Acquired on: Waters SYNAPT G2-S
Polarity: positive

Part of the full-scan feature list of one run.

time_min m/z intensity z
0.76 189.127 2.7e3 -
0.76 376.220 2.4e3 -
0.76 310.201 2.3e3 -
0.76 394.149 2.2e3 -
0.78 310.162 1.5e4 1
0.78 245.095 8.9e3 -
0.78 215.084 6.9e3 -
0.78 278.136 5.8e3 -
0.78 330.227 2.6e3 -
0.78 167.082 2.6e3 -
0.78 223.144 2.3e3 -
0.80 188.074 2.0e4 1
0.80 259.096 1.8e4 1
0.80 374.253 1.3e4 1
0.80 270.169 1.0e4 1
0.80 252.159 8.9e3 1
0.80 264.121 4.7e3 -
0.80 208.097 3.3e3 -
0.80 121.065 2.9e3 -
0.80 308.147 2.8e3 -
0.80 142.069 2.7e3 -
0.80 281.149 2.5e3 -
0.80 224.128 2.1e3 -
0.81 519.112 5.6e3 -
0.81 435.127 4.4e3 1
0.81 242.139 3.8e3 -
0.81 372.236 2.9e3 1
0.84 297.143 6.4e3 1
0.86 153.066 2.7e4 1
0.86 154.050 1.1e4 1
0.86 168.066 3.6e3 -
0.86 253.154 2.2e3 -
0.88 136.039 5.3e4 1
0.93 166.123 2.9e3 -
0.96 181.097 4.1e3 -
0.96 142.086 3.5e3 -
0.96 199.108 3.2e3 -
0.96 160.097 2.1e3 -
1.03 140.071 4.1e3 1
1.05 154.086 4.8e3 -
1.05 125.071 3.3e3 -
1.07 167.093 2.4e4 1
1.07 140.082 1.4e4 1
1.07 211.119 9.2e3 -
1.07 154.098 8.0e3 1
1.07 360.361 6.6e3 -
1.07 139.098 5.1e3 1
1.07 184.097 4.8e3 1
1.07 319.126 3.1e3 1
1.08 289.115 2.3e3 1
1.11 175.126 6.7e3 1
1.13 282.118 4.6e3 -
1.13 183.113 3.3e3 -
1.13 170.081 2.3e3 -
1.13 236.122 2.1e3 -
1.15 150.055 9.5e3 -
1.15 301.064 2.7e3 1
1.16 152.070 3.6e3 -
1.18 246.133 5.8e3 1
1.18 122.071 3.4e3 -
1.18 329.193 2.1e3 -
1.21 194.190 4.0e3 1
1.21 251.149 2.2e3 -
1.23 251.091 5.9e3 1
1.25 235.119 1.4e4 -
1.25 255.065 7.0e3 1
1.25 310.163 5.8e3 1
1.25 280.153 2.3e3 1
1.27 252.120 6.6e3 -
1.27 417.117 2.7e3 1
1.28 248.126 2.2e3 -
1.28 425.156 2.1e3 1
1.30 327.047 3.1e3 -
1.32 311.073 1.1e4 1
1.32 266.136 5.2e3 1
1.32 246.022 3.1e3 -
1.32 409.182 3.1e3 -
1.32 150.077 3.0e3 -
1.32 284.110 2.7e3 -
1.32 208.095 2.7e3 1
1.33 136.062 4.7e4 1
1.33 268.103 1.1e4 1
1.33 151.061 3.6e3 -
1.35 316.211 5.8e3 1
1.35 197.128 5.6e3 1
1.38 333.334 4.7e3 -
1.38 187.123 3.2e3 -
1.41 161.107 3.9e3 1
1.48 366.154 3.3e3 -
1.52 139.050 1.9e4 1
1.53 144.081 5.4e3 1
1.53 227.125 2.5e3 -
1.53 178.134 2.1e3 -
1.72 184.064 6.1e3 -
1.73 114.066 6.5e4 1
1.79 137.046 3.6e3 -
1.80 142.086 3.5e3 -
1.82 112.051 4.0e3 -
1.84 149.046 2.8e3 -
1.87 166.072 3.5e4 1
1.93 126.066 2.3e3 1
1.93 174.149 2.2e3 -
1.95 447.090 2.2e3 1
1.99 279.133 2.3e3 -
2.00 183.113 7.7e3 1
2.02 121.065 2.4e3 1
2.02 146.117 2.3e3 1
2.05 130.123 2.5e4 1
2.05 112.112 5.1e3 1
2.11 297.143 2.8e3 1
2.12 317.094 2.7e3 -
2.12 270.169 2.2e3 -
2.14 190.050 6.9e3 1
2.14 144.044 2.8e3 1
2.14 650.207 2.4e3 -
2.16 334.121 3.8e3 1
2.20 159.051 4.7e3 1
2.20 176.078 3.3e3 -
2.24 130.065 5.9e3 1
2.32 377.144 3.3e3 -
2.32 135.055 2.4e3 -
2.39 200.128 3.5e3 1
2.45 338.049 5.0e3 -
2.45 499.055 4.0e3 1
2.45 497.058 2.8e3 1
2.45 336.052 2.4e3 -
2.47 446.052 5.8e3 1
2.47 444.055 4.6e3 -
2.49 340.046 3.9e3 -
2.51 170.081 3.2e3 1
2.56 259.096 1.5e4 1
2.56 435.127 3.5e3 1
2.57 138.055 2.7e4 1
2.57 160.133 1.1e4 1
2.57 366.154 1.1e4 1
2.57 149.060 5.4e3 1
2.57 297.143 5.1e3 1
2.57 147.044 4.8e3 1
2.57 107.049 2.3e3 -
2.57 146.060 2.3e3 -
2.59 150.091 7.5e3 1
2.59 192.102 3.7e3 1
2.61 137.046 6.4e3 -
2.64 279.133 9.6e3 1
2.64 316.211 9.5e3 1
2.64 175.123 7.7e3 1
2.64 237.123 5.9e3 1
2.64 251.138 4.3e3 -
2.64 219.112 3.2e3 1
2.64 148.112 3.1e3 1
2.64 191.117 2.9e3 -
2.66 134.097 2.7e3 -
2.69 124.039 2.2e3 -
2.72 152.057 2.7e3 1
2.76 519.111 4.1e3 1
2.76 237.148 2.9e3 -
2.77 263.138 4.0e3 -
2.79 124.076 3.1e3 1
2.79 116.071 2.2e3 -
2.83 177.102 3.5e3 1
2.83 232.153 2.2e3 -
2.84 374.252 2.9e3 1
2.86 130.123 4.7e3 1
2.93 447.090 3.5e3 1
2.93 271.059 2.2e3 1
2.96 264.053 2.5e3 1
2.99 807.169 3.4e3 1
2.99 281.079 3.1e3 1
2.99 527.097 2.6e3 1
3.01 544.124 3.4e3 1
3.01 181.086 3.2e3 1
3.01 237.148 3.0e3 1
3.03 188.034 2.8e3 1
3.03 182.067 2.6e3 -
3.04 206.044 1.6e4 1
3.04 266.138 8.2e3 -
3.06 160.039 3.1e3 1
3.06 268.117 2.4e3 -
3.08 149.107 7.6e3 1
3.08 304.299 4.4e3 1
3.11 332.330 2.1e4 -
3.13 257.079 3.8e3 1
3.13 177.163 2.2e3 1
3.15 280.164 7.1e3 1
3.15 180.100 3.2e3 1
3.18 158.118 5.1e5 1
3.22 209.055 2.6e3 -
3.22 144.081 2.2e3 1
3.28 120.081 5.8e3 1
3.28 503.116 5.0e3 1
3.30 166.084 3.3e3 -
3.31 301.211 3.4e3 1
3.33 188.070 2.5e3 -
3.35 285.075 6.6e3 1
3.35 461.106 5.1e3 1
3.36 431.095 6.7e4 1
3.36 255.064 4.4e4 1
3.38 172.097 2.4e3 -
3.40 220.117 1.1e4 1
3.40 162.055 3.3e3 1
